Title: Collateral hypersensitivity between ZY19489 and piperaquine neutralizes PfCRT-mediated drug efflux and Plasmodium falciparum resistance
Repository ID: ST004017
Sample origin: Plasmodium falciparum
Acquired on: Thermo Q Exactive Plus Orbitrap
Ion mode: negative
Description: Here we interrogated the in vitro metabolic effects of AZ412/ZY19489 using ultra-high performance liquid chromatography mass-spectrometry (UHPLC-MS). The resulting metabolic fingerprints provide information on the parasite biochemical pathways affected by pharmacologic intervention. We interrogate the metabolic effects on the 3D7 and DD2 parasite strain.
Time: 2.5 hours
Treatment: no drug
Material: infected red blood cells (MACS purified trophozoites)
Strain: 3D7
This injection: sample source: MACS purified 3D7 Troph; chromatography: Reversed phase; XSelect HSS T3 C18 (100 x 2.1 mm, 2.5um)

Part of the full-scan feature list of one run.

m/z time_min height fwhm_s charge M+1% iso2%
219.144 10.18 5.9e4 3 - - -
214.182 10.22 4.8e5 27 - - -
219.144 10.27 5.9e4 6 - - -
171.103 10.45 4.5e5 37 - - -
219.144 10.45 5.9e4 4 - - -
145.051 10.49 1.6e5 8 1 7 -
171.103 10.50 4.3e5 7 - - -
219.144 10.59 6.1e4 8 - - -
219.144 10.70 6.4e4 8 - - -
171.103 10.83 4.4e5 18 - - -
171.103 10.92 4.6e5 8 - - -
323.030 10.97 4.7e5 7 1 10 2
171.103 11.09 4.3e5 11 - - -
219.144 11.14 5.8e4 28 - - -
171.103 11.24 4.4e5 16 - - -
147.067 11.27 5.5e4 7 - - -
369.023 11.31 8.6e4 7 1 14 -
362.052 11.32 3.1e5 7 1 10 -
219.088 11.48 1.7e5 32 - - -
214.182 11.56 5.2e5 47 - - -
219.088 11.60 2.3e5 15 - - -
195.034 11.68 1.5e5 7 1 7 -
219.144 11.68 8.4e4 28 - - -
171.067 11.69 9.4e4 8 1 10 -
117.056 11.72 1.3e5 25 - - -
145.051 11.72 5.4e4 14 - - -
339.041 11.75 1.1e5 9 - - -
158.026 11.76 2.5e5 3 - - -
174.899 11.77 8.8e4 6 - - -
172.901 11.79 9.5e4 6 - - -
160.936 11.80 2.1e5 140 - - -
177.077 11.80 1.2e5 49 1 8 -
219.088 11.86 1.9e5 7 - - -
261.039 11.92 5.3e5 6 1 7 2
171.103 11.93 4.7e5 30 - - -
158.026 11.93 8.6e4 3 - - -
153.016 11.94 9.4e4 109 - - -
116.036 11.95 7.2e4 77 - - -
152.020 11.97 6.5e4 112 - - -
259.023 11.98 7.7e4 8 - - -
218.104 12.01 8.4e4 35 - - -
248.034 12.01 8.0e4 6 - - -
159.067 12.02 2.3e5 7 1 8 -
157.087 12.04 4.0e5 3 - - -
117.020 12.05 4.8e5 2 - - -
219.088 12.10 2.7e5 47 1 11 -
171.103 12.11 4.4e5 4 - - -
171.103 12.17 4.5e5 27 - - -
234.107 12.18 8.0e4 45 - - -
483.186 12.19 1.2e5 8 1 19 -
210.151 12.20 2.1e5 9 - - -
344.282 12.21 6.4e4 8 1 18 -
209.005 12.26 5.7e4 168 - - -
299.007 12.28 1.6e5 22 1 8 -
155.035 12.29 1.1e5 6 1 7 -
284.991 12.29 8.2e4 20 - - -
188.972 12.31 6.0e4 27 - - -
151.040 12.32 1.2e5 7 1 10 -
372.143 12.32 5.5e4 7 1 20 -
202.988 12.33 4.0e5 29 - - -
232.120 12.36 1.6e5 158 1 12 -
245.035 12.40 2.0e5 42 1 10 -
141.056 12.56 2.3e5 88 1 8 -
246.172 12.63 1.6e5 362 - - -
219.144 12.66 1.2e5 131 1 9 -
115.004 12.67 1.1e5 8 - - -
219.088 12.76 1.5e5 4 - - -
247.058 12.76 1.3e5 6 1 9 -
195.027 12.76 9.5e4 66 - - -
194.031 12.76 9.4e4 66 - - -
200.166 12.76 8.4e4 41 - - -
179.015 12.76 6.8e4 84 - - -
169.049 12.77 3.8e5 53 1 7 -
172.098 12.77 3.4e5 137 - - -
239.035 12.83 5.7e4 52 - - -
275.089 12.84 1.4e5 7 1 13 -
151.020 12.84 9.0e4 98 - - -
197.023 12.84 5.4e4 84 - - -
219.088 12.86 1.4e5 8 - - -
131.035 12.86 1.3e5 8 - - -
221.024 12.87 6.2e4 54 1 25 -
157.087 12.90 4.8e5 52 - - -
262.039 12.90 1.3e5 51 - - -
263.035 12.90 9.7e4 44 - - -
219.028 12.91 1.1e5 56 - - -
220.027 12.91 7.9e4 52 - - -
161.082 12.91 7.3e4 9 - - -
238.038 12.91 7.0e4 52 - - -
138.056 12.92 4.2e5 3 1 8 -
191.093 12.92 4.2e5 4 - - -
218.032 12.93 1.4e5 57 - - -
261.074 12.93 7.0e4 22 - - -
217.004 12.94 5.0e5 9 - - -
182.046 12.94 8.9e4 6 - - -
217.035 12.94 7.0e4 57 - - -
247.058 13.01 2.0e5 6 1 10 -
132.031 13.03 2.5e5 6 - - -
219.088 13.03 1.5e5 16 - - -
147.047 13.03 5.7e4 209 - - -
217.004 13.09 4.4e5 4 - - -
151.023 13.09 9.7e4 113 - - -
157.087 13.11 5.1e5 17 - - -
171.103 13.11 5.1e5 46 - - -
226.146 13.11 4.4e5 25 - - -
147.030 13.11 1.2e5 9 - - -
245.115 13.11 6.2e4 6 - - -
168.067 13.11 5.9e4 85 - - -
363.036 13.12 4.0e5 6 1 11 -
187.062 13.12 1.0e5 9 1 10 -
234.135 13.12 5.5e4 219 - - -
165.039 13.18 7.4e4 58 - - -
159.011 13.23 2.8e5 7 - - -
202.022 13.23 8.6e4 8 - - -
245.032 13.24 1.4e5 7 1 7 -
291.032 13.24 1.3e5 7 - - -
161.007 13.24 8.9e4 7 - - -
248.025 13.24 7.4e4 6 1 22 -
158.015 13.24 7.4e4 7 - - -
275.022 13.24 6.8e4 5 - - -
215.018 13.24 6.1e4 6 - - -
115.004 13.25 4.1e5 7 1 5 -
290.036 13.26 1.3e5 7 - - -
203.018 13.27 1.6e5 9 - - -
411.128 13.27 8.2e4 6 1 16 -
202.109 13.28 9.6e4 22 1 11 -
244.156 13.29 6.3e4 66 1 16 -
214.182 13.30 5.5e5 73 - - -
261.041 13.30 1.4e5 7 - - -
219.088 13.30 1.4e5 27 - - -
260.044 13.31 1.1e5 6 - - -
157.087 13.33 4.7e5 8 - - -
258.208 13.33 7.3e4 24 1 19 -
147.067 13.34 7.0e4 19 - - -
262.130 13.35 5.4e4 26 - - -
145.051 13.36 2.5e5 7 1 7 -
306.068 13.37 1.6e5 2 - - -
316.061 13.37 7.5e4 2 - - -
917.224 13.38 9.9e4 5 2 69 -
218.065 13.39 9.1e4 10 - - -
633.129 13.40 4.3e5 8 1 21 7
226.146 13.40 4.3e5 5 - - -
112.041 13.40 7.7e4 11 - - -
217.004 13.42 4.5e5 18 - - -
554.125 13.46 1.3e5 7 1 19 8
131.035 13.46 1.1e5 8 - - -
228.197 13.47 2.5e5 23 - - -
275.089 13.49 2.1e5 6 1 9 -
338.068 13.49 2.0e5 6 1 12 -
117.056 13.49 1.7e5 27 - - -
171.067 13.49 6.9e4 13 - - -
231.063 13.51 1.2e5 6 - - -
245.079 13.52 8.6e4 6 - - -
188.057 13.52 8.3e4 6 - - -
154.088 13.53 1.6e5 26 - - -
259.131 13.54 1.6e5 6 1 12 -
354.063 13.54 1.1e5 6 1 12 -
528.269 13.57 4.4e5 8 1 25 4
245.035 13.59 7.4e4 33 - - -
112.986 13.61 2.0e5 11 - - -
165.039 13.61 6.7e4 13 - - -
129.020 13.65 5.1e5 6 1 6 -
161.046 13.65 1.6e5 7 - - -
166.997 13.66 1.9e5 6 - - -
376.137 13.66 8.8e4 6 1 16 -
261.021 13.66 7.1e4 4 - - -
242.983 13.66 5.9e4 6 - - -
242.213 13.66 5.8e4 20 - - -
189.022 13.66 5.4e4 6 - - -
259.025 13.67 1.1e5 6 - - -
313.019 13.67 8.8e4 4 - - -
258.029 13.67 8.2e4 6 - - -
131.072 13.72 1.4e5 50 - - -
157.124 13.73 5.4e5 17 - - -
171.103 13.73 4.8e5 24 - - -
143.072 13.73 3.4e5 32 - - -
219.088 13.74 1.2e5 17 - - -
145.051 13.78 2.1e5 8 1 7 -
173.082 13.80 4.4e5 15 1 10 -
130.051 13.80 7.2e4 12 - - -
161.082 13.82 2.8e5 11 1 8 -
165.039 13.82 7.7e4 17 - - -
306.046 13.82 5.6e4 14 - - -
263.035 13.83 1.3e5 14 - - -
261.042 13.85 1.3e5 14 - - -
194.031 13.85 1.0e5 16 - - -
238.038 13.85 7.9e4 15 - - -
218.032 13.86 2.3e5 15 1 7 44
604.072 13.86 2.1e5 7 1 18 -
587.032 13.86 1.5e5 6 1 15 -
217.035 13.86 1.2e5 15 - - -
151.020 13.86 1.1e5 15 - - -
402.012 13.86 1.1e5 6 - - -
221.024 13.86 7.2e4 15 - - -
239.034 13.86 6.7e4 15 - - -
299.235 13.86 5.9e4 15 - - -
262.039 13.87 2.0e5 14 - - -
265.084 13.88 5.9e4 7 - - -
275.018 13.89 5.3e5 9 1 7 2
382.102 13.89 2.4e5 6 1 15 -
219.028 13.89 1.9e5 15 1 17 -
195.027 13.89 1.1e5 15 - - -
628.058 13.90 6.1e4 5 1 24 -
179.015 13.91 6.5e4 15 - - -
150.024 13.92 7.7e4 16 - - -
160.936 13.93 1.4e5 39 - - -
147.030 13.93 1.4e5 7 - - -
271.120 13.93 1.3e5 5 1 13 -
153.016 13.93 8.2e4 17 - - -
273.003 13.93 5.8e4 6 - - -
152.020 13.94 6.7e4 17 - - -
741.015 13.94 5.5e4 10 - - -
226.146 13.95 5.0e5 35 - - -
196.939 13.95 4.7e5 10 - - -
782.041 13.95 5.8e4 5 - - -
450.983 13.95 5.4e4 7 - - -
388.869 13.96 1.2e5 29 - - -
246.956 13.96 7.3e4 3 - - -
174.952 13.97 3.0e5 5 - - -
174.951 13.97 1.6e5 7 - - -
115.004 13.97 1.4e5 5 - - -
333.112 13.97 7.1e4 4 - - -
268.133 13.97 6.9e4 7 - - -
548.868 13.98 4.3e5 20 - - -
174.960 13.98 3.2e5 10 - - -
145.087 13.98 2.8e5 3 - - -
297.135 13.98 2.1e5 6 1 20 -
690.919 13.98 1.5e5 6 - - -
357.157 13.98 1.3e5 6 1 22 -
191.057 13.98 1.2e5 6 - - -
564.833 13.98 1.0e5 18 - - -
384.904 13.98 9.1e4 13 - - -
174.936 13.98 7.4e4 5 - - -
889.806 13.98 6.2e4 10 - - -
214.969 13.99 5.5e5 5 - - -
514.954 13.99 5.1e5 6 1 10 -
143.072 13.99 3.4e5 3 - - -
724.833 13.99 1.8e5 19 - - -
350.931 13.99 1.7e5 10 - - -
138.971 13.99 1.5e5 6 - - -
350.906 13.99 1.1e5 8 - - -
290.969 13.99 1.1e5 6 - - -
149.047 13.99 7.6e4 344 - - -
339.993 13.99 7.6e4 8 1 30 -
156.949 13.99 7.4e4 9 - - -
224.998 13.99 7.0e4 6 - - -
285.020 13.99 6.9e4 5 - - -
466.933 13.99 6.6e4 5 - - -
378.914 13.99 6.3e4 10 - - -
184.990 13.99 5.5e4 7 - - -
174.953 14.00 5.0e5 5 3 17 -
350.910 14.00 3.2e5 5 - - -
174.933 14.00 2.9e5 4 - - -
174.894 14.00 1.8e5 3 - - -
305.070 14.00 1.8e5 5 2 32 -
174.971 14.00 1.5e5 3 - - -
350.989 14.00 1.2e5 8 - - -
350.874 14.00 8.2e4 3 - - -
855.410 14.00 7.0e4 6 - - -
383.908 14.00 6.9e4 8 - - -
378.965 14.00 6.7e4 5 - - -
544.965 14.00 6.3e4 4 - - -
350.962 14.00 5.9e4 5 - - -
209.986 14.01 2.0e5 7 - - -
174.627 14.01 1.4e5 5 - - -
542.858 14.01 1.1e5 8 - - -
703.353 14.01 1.0e5 6 - - -
545.860 14.01 6.0e4 5 - - -
546.944 14.01 5.5e4 3 - - -
710.837 14.02 2.4e5 11 - - -
368.936 14.02 1.5e5 7 - - -
369.000 14.02 7.5e4 6 - - -
254.104 14.02 7.3e4 5 - - -
244.961 14.02 6.3e4 19 - - -
638.827 14.02 5.7e4 6 - - -
614.869 14.02 4.8e5 6 - - -
538.865 14.02 4.5e5 5 1 16 -
127.578 14.02 4.4e5 9 - - -
199.957 14.02 4.3e5 10 - - -
714.830 14.02 3.0e5 5 - - -
915.360 14.02 2.4e5 6 1 16 -
902.774 14.02 2.4e5 6 - - -
739.396 14.02 2.2e5 7 - - -
533.875 14.02 2.2e5 7 - - -
966.798 14.02 2.1e5 5 - - -
213.973 14.02 1.3e5 13 - - -
712.880 14.02 1.2e5 5 - - -
755.763 14.02 1.2e5 9 - - -
651.413 14.02 1.2e5 6 - - -
951.905 14.02 1.0e5 6 - - -
890.794 14.02 9.9e4 4 - - -
943.391 14.02 8.7e4 3 - - -
721.825 14.02 8.2e4 5 - - -
740.798 14.02 7.9e4 10 - - -
832.003 14.02 7.0e4 6 - - -
709.841 14.02 6.8e4 11 - - -
615.371 14.02 6.6e4 9 - - -
541.861 14.02 6.1e4 6 - - -
978.777 14.02 5.9e4 3 - - -
827.879 14.02 5.9e4 7 2 61 -
927.338 14.02 5.6e4 4 - - -
226.145 14.03 4.8e5 3 - - -
626.848 14.03 3.1e5 7 1 11 -
827.378 14.03 2.4e5 7 1 15 -
802.812 14.03 1.5e5 5 - - -
553.342 14.03 1.0e5 9 - - -
801.824 14.03 1.0e5 12 - - -
791.335 14.03 9.5e4 5 2 86 -
362.901 14.03 7.1e4 6 - - -
879.317 14.03 6.6e4 5 - - -
450.883 14.04 2.4e5 7 - - -
579.798 14.04 2.2e5 16 - - -
465.360 14.04 8.8e4 10 - - -
186.936 14.04 7.2e4 7 - - -
392.878 14.04 6.9e4 10 - - -
175.289 14.04 5.7e4 9 - - -
174.944 14.05 1.3e5 6 - - -
713.842 14.05 1.1e5 13 - - -
174.977 14.05 9.3e4 7 - - -
174.984 14.05 8.9e4 3 - - -
462.862 14.05 7.9e4 9 - - -
174.924 14.05 6.8e4 9 - - -
565.321 14.05 5.8e4 7 - - -
157.124 14.06 4.8e5 5 - - -
274.982 14.06 3.3e5 6 - - -
191.020 14.06 3.2e5 5 - - -
264.953 14.07 2.5e5 6 - - -
625.860 14.07 1.0e5 12 - - -
641.324 14.07 8.5e4 9 - - -
174.928 14.07 7.8e4 10 - - -
477.339 14.07 6.2e4 7 - - -
351.098 14.07 6.0e4 9 - - -
174.982 14.08 1.9e5 7 - - -
166.015 14.08 1.2e5 7 - - -
898.425 14.08 9.5e4 8 - - -
918.035 14.09 4.0e5 6 1 24 8
274.883 14.09 3.2e5 13 - - -
810.443 14.09 7.2e4 6 - - -
389.357 14.09 5.5e4 9 - - -
189.077 14.10 1.6e5 8 - - -
588.077 14.10 8.5e4 6 - - -
986.407 14.10 7.3e4 7 - - -
246.062 14.11 4.1e5 6 1 11 -
174.932 14.12 1.2e5 7 - - -
139.040 14.13 1.3e5 6 - - -
201.041 14.13 7.9e4 6 - - -
496.944 14.15 7.3e4 6 - - -
320.979 14.16 1.5e5 5 - - -
166.976 14.16 1.3e5 6 - - -
402.996 14.17 4.1e5 6 1 10 -
275.018 14.17 1.8e5 6 - - -
442.018 14.17 1.3e5 6 - - -
578.961 14.17 9.6e4 6 - - -
372.904 14.18 5.0e5 50 - - -
287.971 14.18 9.2e4 9 - - -
299.235 14.18 6.4e4 12 - - -
617.983 14.18 5.8e4 6 - - -
196.939 14.19 4.8e5 69 - - -
157.124 14.20 5.2e5 9 - - -
201.077 14.20 3.6e5 6 1 10 -
256.961 14.20 1.5e5 62 - - -
232.047 14.20 1.5e5 6 - - -
136.077 14.20 1.4e5 18 - - -
288.968 14.20 1.2e5 9 - - -
246.956 14.20 6.6e4 10 - - -
159.067 14.21 1.9e5 19 - - -
168.991 14.22 7.0e4 6 - - -
177.040 14.22 5.9e4 11 - - -
266.959 14.23 1.1e5 5 - - -
215.185 14.24 1.5e5 15 - - -
282.954 14.24 6.8e4 7 - - -
174.974 14.25 1.5e5 3 - - -
302.046 14.26 1.1e5 6 - - -
198.992 14.26 6.6e4 5 - - -
624.854 14.27 1.8e5 6 - - -
176.917 14.27 5.8e4 5 - - -
184.974 14.28 2.7e5 7 - - -
140.967 14.28 2.6e5 6 - - -
274.921 14.28 2.5e5 7 - - -
294.907 14.28 1.4e5 7 - - -
196.886 14.28 1.1e5 7 - - -
274.929 14.28 1.1e5 6 - - -
370.893 14.28 1.0e5 4 - - -
195.927 14.28 1.0e5 5 - - -
558.066 14.28 6.1e4 7 - - -
303.084 14.28 5.6e4 9 - - -
142.963 14.28 5.5e4 7 - - -
139.971 14.28 5.4e4 7 - - -
183.978 14.29 1.3e5 6 - - -
440.134 14.29 1.2e5 7 1 24 -
470.871 14.29 9.2e4 7 - - -
344.031 14.29 7.2e4 6 - - -
273.928 14.29 6.8e4 7 - - -
396.038 14.32 2.1e5 4 1 10 -
247.066 14.32 1.4e5 5 - - -
338.990 14.33 2.8e5 7 - - -
176.936 14.33 1.8e5 7 - - -
352.901 14.33 1.2e5 6 - - -
514.954 14.33 9.6e4 8 - - -
202.109 14.33 7.8e4 10 - - -
219.563 14.33 5.5e4 4 - - -
